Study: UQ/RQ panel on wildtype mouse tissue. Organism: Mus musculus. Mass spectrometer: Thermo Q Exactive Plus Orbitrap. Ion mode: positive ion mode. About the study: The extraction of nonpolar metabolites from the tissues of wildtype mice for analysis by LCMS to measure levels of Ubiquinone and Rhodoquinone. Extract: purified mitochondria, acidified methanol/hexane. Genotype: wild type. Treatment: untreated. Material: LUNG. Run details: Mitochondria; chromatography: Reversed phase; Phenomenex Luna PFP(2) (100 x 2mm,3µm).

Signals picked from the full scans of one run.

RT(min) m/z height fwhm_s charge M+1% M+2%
4.49 908.734 4.0e4 6 1 62 -
4.49 882.738 4.0e4 7 - - -
4.49 650.581 3.7e4 5 1 60 -
4.49 778.670 3.2e4 4 - - -
4.49 720.616 2.9e4 4 - - -
4.49 953.753 2.7e4 3 - - -
4.50 750.656 6.1e4 7 1 47 -
4.50 711.572 6.1e4 6 - - -
4.50 612.514 5.6e4 19 - - -
4.50 782.669 4.7e4 5 - - -
4.50 842.658 4.1e4 4 - - -
4.50 621.539 3.7e4 7 - - -
4.50 880.735 3.3e4 2 - - -
4.50 976.745 2.6e4 2 - - -
4.51 856.652 5.5e4 4 - - -
4.51 809.688 2.3e4 6 - - -
4.52 764.535 5.0e4 4 - - -
4.52 978.767 4.0e4 6 - - -
4.52 845.674 3.9e4 8 - - -
4.52 818.620 3.8e4 6 - - -
4.52 695.559 3.8e4 4 - - -
4.52 632.966 3.6e4 2 - - -
4.52 718.540 3.6e4 4 - - -
4.52 851.571 2.7e4 3 - - -
4.52 781.525 1.9e4 5 - - -
4.53 730.419 4.8e4 6 1 42 -
4.53 783.661 4.7e4 10 - - -
4.53 669.420 4.0e4 4 - - -
4.53 793.530 4.0e4 8 - - -
4.53 765.522 3.4e4 5 - - -
4.53 847.608 2.7e4 15 - - -
4.53 956.728 2.4e4 6 - - -
4.54 834.606 6.1e4 4 - - -
4.54 801.666 5.9e4 4 - - -
4.54 763.538 5.8e4 6 - - -
4.54 711.562 5.7e4 4 - - -
4.54 916.699 5.7e4 6 - - -
4.54 777.548 5.5e4 9 - - -
4.54 909.709 4.7e4 3 - - -
4.54 887.683 4.7e4 6 - - -
4.54 945.730 3.8e4 14 - - -
4.54 748.522 3.3e4 9 - - -
4.54 992.750 3.1e4 8 - - -
4.54 973.743 2.9e4 13 - - -
4.54 980.787 2.9e4 9 - - -
4.54 932.710 2.9e4 6 - - -
4.54 990.759 2.2e4 10 - - -
4.54 861.493 1.7e4 6 - - -
4.55 954.792 6.3e4 8 - - -
4.55 843.672 6.2e4 6 - - -
4.55 893.727 6.1e4 6 - - -
4.55 694.621 6.0e4 6 1 43 -
4.55 917.698 6.0e4 5 - - -
4.55 952.776 5.8e4 9 - - -
4.55 867.711 5.7e4 6 - - -
4.55 828.675 5.7e4 4 - - -
4.55 842.678 5.6e4 9 - - -
4.55 874.779 5.4e4 5 - - -
4.55 751.526 5.3e4 4 - - -
4.55 775.570 5.2e4 7 - - -
4.55 862.620 5.2e4 5 - - -
4.55 853.729 5.1e4 6 - - -
4.55 776.553 5.1e4 7 - - -
4.55 790.594 5.0e4 4 - - -
4.55 741.611 5.0e4 7 - - -
4.55 849.609 4.8e4 3 - - -
4.55 795.681 4.5e4 6 - - -
4.55 880.752 4.1e4 3 - - -
4.55 972.758 3.9e4 12 1 98 78
4.55 926.772 3.7e4 5 - - -
4.55 983.693 3.6e4 4 - - -
4.55 970.750 3.3e4 9 - - -
4.55 996.793 3.2e4 6 - - -
4.55 925.755 3.1e4 9 - - -
4.55 931.723 3.0e4 9 - - -
4.55 651.619 3.0e4 2 - - -
4.55 933.684 2.9e4 9 - - -
4.55 981.768 2.7e4 6 1 82 -
4.55 879.764 2.7e4 7 - - -
4.55 757.472 2.5e4 5 - - -
4.55 821.715 2.0e4 7 - - -
4.55 704.503 1.8e4 4 - - -
4.56 916.683 6.0e4 6 - - -
4.56 708.632 6.0e4 12 1 60 91
4.56 906.841 5.8e4 4 - - -
4.56 671.566 5.7e4 6 - - -
4.56 876.643 5.1e4 4 - - -
4.56 681.611 5.1e4 11 - - -
4.56 736.647 4.6e4 4 1 59 -
4.56 912.735 4.6e4 9 - - -
4.56 809.715 4.2e4 5 - - -
4.56 850.771 2.7e4 3 - - -
4.56 739.650 2.6e4 5 - - -
4.56 989.736 2.0e4 12 - - -
4.57 678.604 5.0e4 8 - - -
4.57 740.620 4.7e4 7 - - -
4.57 753.513 4.6e4 7 - - -
4.57 698.590 4.5e4 3 - - -
4.57 645.337 4.2e4 4 - - -
4.57 653.610 2.3e4 5 - - -
4.57 677.595 2.2e4 4 - - -
4.57 763.675 1.7e4 4 - - -
4.58 738.668 5.6e4 3 - - -
4.58 754.644 5.3e4 6 - - -
4.58 776.657 3.3e4 8 - - -
4.58 735.512 3.2e4 6 - - -
4.58 677.445 2.4e4 6 - - -
4.58 851.731 2.0e4 9 - - -
4.58 627.324 1.9e4 2 - - -
4.59 866.729 6.1e4 5 - - -
4.59 956.872 5.5e4 2 - - -
4.59 707.633 3.7e4 6 - - -
4.59 978.795 3.7e4 6 - - -
4.59 913.730 3.6e4 3 - - -
4.59 703.424 1.8e4 4 - - -
4.60 733.541 5.5e4 7 - - -
4.60 746.553 5.0e4 3 - - -
4.60 668.617 4.2e4 6 - - -
4.60 732.637 3.5e4 6 - - -
4.60 723.652 3.2e4 7 - - -
4.60 929.745 2.5e4 7 - - -
4.60 714.459 1.6e4 3 - - -
4.60 765.545 1.5e4 4 - - -
4.61 908.753 6.0e4 7 - - -
4.61 843.575 5.5e4 2 - - -
4.61 672.523 4.8e4 5 - - -
4.61 607.471 3.4e4 3 - - -
4.61 643.375 2.9e4 4 1 37 -
4.61 627.459 2.5e4 3 - - -
4.61 671.446 2.2e4 6 - - -
4.62 830.650 6.1e4 6 - - -
4.62 650.615 5.5e4 3 - - -
4.62 868.750 5.0e4 5 - - -
4.62 938.767 4.6e4 4 - - -
4.62 859.690 4.0e4 3 - - -
4.62 969.754 3.4e4 2 - - -
4.62 768.457 2.9e4 4 - - -
4.62 679.617 2.1e4 4 - - -
4.62 797.525 2.0e4 3 - - -
4.63 835.573 4.2e4 7 - - -
4.63 863.614 4.2e4 10 - - -
4.63 904.714 3.4e4 5 - - -
4.63 901.752 3.1e4 2 - - -
4.63 797.669 2.7e4 4 - - -
4.63 807.552 2.6e4 4 - - -
4.63 803.585 2.4e4 4 - - -
4.63 971.731 2.3e4 4 - - -
4.63 677.459 1.9e4 4 - - -
4.64 864.742 4.8e4 4 - - -
4.64 621.974 4.2e4 4 1 42 -
4.64 918.227 4.2e4 2 - - -
4.64 726.589 3.3e4 3 - - -
4.64 880.766 3.3e4 6 - - -
4.64 781.676 3.2e4 5 - - -
4.64 905.726 3.2e4 4 - - -
4.64 639.588 3.0e4 4 - - -
4.64 881.752 2.3e4 5 - - -
4.65 957.252 4.4e4 2 - - -
4.65 958.736 3.9e4 2 - - -
4.65 632.633 3.2e4 5 - - -
4.65 697.584 2.2e4 2 - - -
4.65 655.377 1.7e4 6 - - -
4.66 817.609 6.1e4 3 1 73 -
4.66 828.694 5.6e4 4 - - -
4.66 894.719 4.7e4 2 - - -
4.66 631.562 4.4e4 3 - - -
4.66 629.569 4.3e4 6 - - -
4.66 774.447 3.9e4 6 1 29 -
4.66 779.683 3.9e4 9 - - -
4.66 831.620 3.0e4 2 - - -
4.66 854.573 2.0e4 4 - - -
4.67 689.505 5.8e4 3 - - -
4.67 805.573 4.7e4 3 - - -
4.67 836.720 3.5e4 6 - - -
4.68 796.541 5.7e4 4 - - -
4.70 600.470 5.3e4 82 - - -
4.70 852.380 5.0e4 4 - - -
4.71 608.293 6.3e4 5 - - -
4.71 855.333 5.6e4 5 - - -
4.72 665.020 6.2e4 5 - - -
4.72 748.549 6.0e4 5 - - -
4.72 691.921 5.9e4 3 - - -
4.72 606.385 5.8e4 4 - - -
4.72 670.410 5.7e4 3 - - -
4.72 847.593 5.2e4 5 - - -
4.72 765.383 5.2e4 4 - - -
4.73 767.377 5.7e4 3 - - -
4.73 735.659 3.7e4 7 - - -
4.74 621.434 5.0e4 8 - - -
4.74 642.499 4.4e4 4 - - -
4.75 672.525 4.2e4 4 - - -
4.75 798.669 3.5e4 4 - - -
4.75 760.205 3.1e4 3 - - -
4.75 656.525 2.8e4 4 - - -
4.76 747.568 5.7e4 7 - - -
4.76 636.594 5.6e4 3 - - -
4.76 611.463 3.6e4 2 - - -
4.76 639.489 3.2e4 2 - - -
4.76 800.652 3.2e4 3 - - -
4.76 891.679 2.9e4 11 - - -
